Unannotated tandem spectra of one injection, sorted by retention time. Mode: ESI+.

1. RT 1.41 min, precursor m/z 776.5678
776.571=1000,522.344=132,591.357=131,133.086=28
184.073=22,177.111=22,759.544=17,504.334=17
616.174=14,716.275=10,774.096=9,185.076=9
221.138=7,186.077=7,613.172=6,617.179=5

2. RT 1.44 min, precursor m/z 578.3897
520.339=1000,184.073=272,518.321=102,578.393=85
502.329=56,496.339=53

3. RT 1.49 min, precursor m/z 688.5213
688.520=1000,570.354=227,503.306=166,184.073=95
133.086=48,177.112=28,671.489=19,552.344=18
89.061=13

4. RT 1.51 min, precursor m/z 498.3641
184.073=1000,185.077=436,186.078=353,480.337=183
125.000=53,104.108=51

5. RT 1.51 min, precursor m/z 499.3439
499.348=1000,184.073=435,186.077=261,185.076=238
480.336=72,481.333=52,187.081=35,125.000=25

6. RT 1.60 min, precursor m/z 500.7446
184.074=1000,478.328=173,125.000=154,313.275=137
496.339=116

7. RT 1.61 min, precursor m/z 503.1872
500.351=1000,482.352=187,501.348=146,478.329=141
185.076=122,444.270=105,184.074=90,362.280=89
186.079=85,313.271=43,314.275=42,443.252=41

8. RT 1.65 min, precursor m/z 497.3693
184.073=1000,479.332=665,185.076=432,104.108=243
105.111=96,125.000=92,314.277=88,495.757=67
86.098=52

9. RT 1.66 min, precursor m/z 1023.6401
496.339=1000,570.355=550,1023.639=420,184.074=147
552.345=72

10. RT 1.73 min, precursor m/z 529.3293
184.073=1000,522.355=393,504.342=219,388.291=102
125.000=98,339.290=92,511.294=65,445.269=44

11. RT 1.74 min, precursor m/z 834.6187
834.612=1000,791.590=277,635.382=106,544.334=34
133.086=33,177.112=23,591.357=21,592.357=19
817.588=17

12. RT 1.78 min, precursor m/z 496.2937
184.074=1000,478.329=307,104.108=183,125.000=49
313.274=48

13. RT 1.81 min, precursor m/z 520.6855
184.073=1000,195.122=523,363.309=395,502.328=197
104.108=176,380.339=165,461.254=113,124.998=50
322.278=50,338.210=47,380.258=47,496.344=46

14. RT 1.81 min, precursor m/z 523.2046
184.074=1000,505.348=489,185.077=259,104.108=223
520.338=57,125.000=57,105.111=53,521.685=45
340.293=44

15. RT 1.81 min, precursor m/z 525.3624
525.364=1000,523.358=933,184.074=842,185.077=259
505.347=247,186.077=65,340.294=61,125.000=61
507.353=57

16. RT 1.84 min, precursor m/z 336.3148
151.096=1000,89.060=187,319.282=145,133.086=100
319.302=55

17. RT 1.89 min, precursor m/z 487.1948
487.201=1000,219.054=131,353.128=87,157.064=28
444.277=18,426.264=16

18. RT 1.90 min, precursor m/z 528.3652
528.363=1000,469.289=462,487.200=352,387.290=56
339.291=53,104.107=42,329.209=42,425.261=40
328.208=30,219.053=29,353.126=28,511.409=24
487.315=21,345.301=21,327.203=20

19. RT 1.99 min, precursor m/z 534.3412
534.342=1000,526.430=667,475.270=367,327.202=290
474.266=77,509.402=51,177.112=34,133.086=31
475.223=30,329.296=29

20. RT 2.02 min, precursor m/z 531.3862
511.358=1000,531.387=833,184.073=383,493.348=178
185.076=89

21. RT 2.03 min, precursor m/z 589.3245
548.370=1000,589.327=862,184.073=219,531.273=219
548.309=211,530.361=143,59.063=129,489.236=48
263.128=45

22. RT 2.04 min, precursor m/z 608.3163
608.323=1000,589.327=667,548.372=171,548.309=131
492.274=65,531.278=36,530.358=34,489.234=32
104.108=31,463.214=28,433.199=27

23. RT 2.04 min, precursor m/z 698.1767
656.169=1000,608.324=522,698.180=415,521.143=109
594.166=102,638.157=48,548.305=48,608.390=43
492.275=41,589.321=40

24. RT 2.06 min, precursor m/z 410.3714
410.373=1000,59.062=572,387.234=245,369.205=126
149.024=113,393.238=85,393.333=85,150.029=52

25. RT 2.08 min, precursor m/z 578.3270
533.279=1000,576.330=959,531.273=761,119.085=400
263.127=195,120.089=160,397.199=132,532.278=126
133.065=109,264.131=78,411.179=73,399.203=65
398.202=65,265.133=48,413.188=46,134.068=42
307.116=41,135.080=41

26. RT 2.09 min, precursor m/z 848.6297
848.628=1000,578.336=165,533.279=115,635.382=113
518.319=29,133.085=24,532.278=21,177.112=17
576.326=15,831.598=12,519.299=8,221.137=7

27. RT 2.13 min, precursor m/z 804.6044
804.602=1000,630.378=195,591.357=119,531.272=56
133.085=34,177.111=28,547.355=25,547.267=16
787.576=12,397.199=8

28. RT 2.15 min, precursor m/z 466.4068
433.153=1000,377.091=460,466.409=448,321.029=292
239.147=118,335.179=96,244.998=88,271.204=62
147.117=58,223.049=48,215.141=47

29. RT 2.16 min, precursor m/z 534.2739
433.154=1000,534.275=553,377.091=317,489.216=138
321.028=134,244.996=54

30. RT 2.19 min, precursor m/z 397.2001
195.122=1000,377.327=824,394.350=344,377.268=162
119.085=150,177.112=87,397.203=77,133.086=67
151.108=44

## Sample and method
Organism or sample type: Mus musculus
This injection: time: 10 months; material: plasma; treatment: maternal control diet, no BPA
Title: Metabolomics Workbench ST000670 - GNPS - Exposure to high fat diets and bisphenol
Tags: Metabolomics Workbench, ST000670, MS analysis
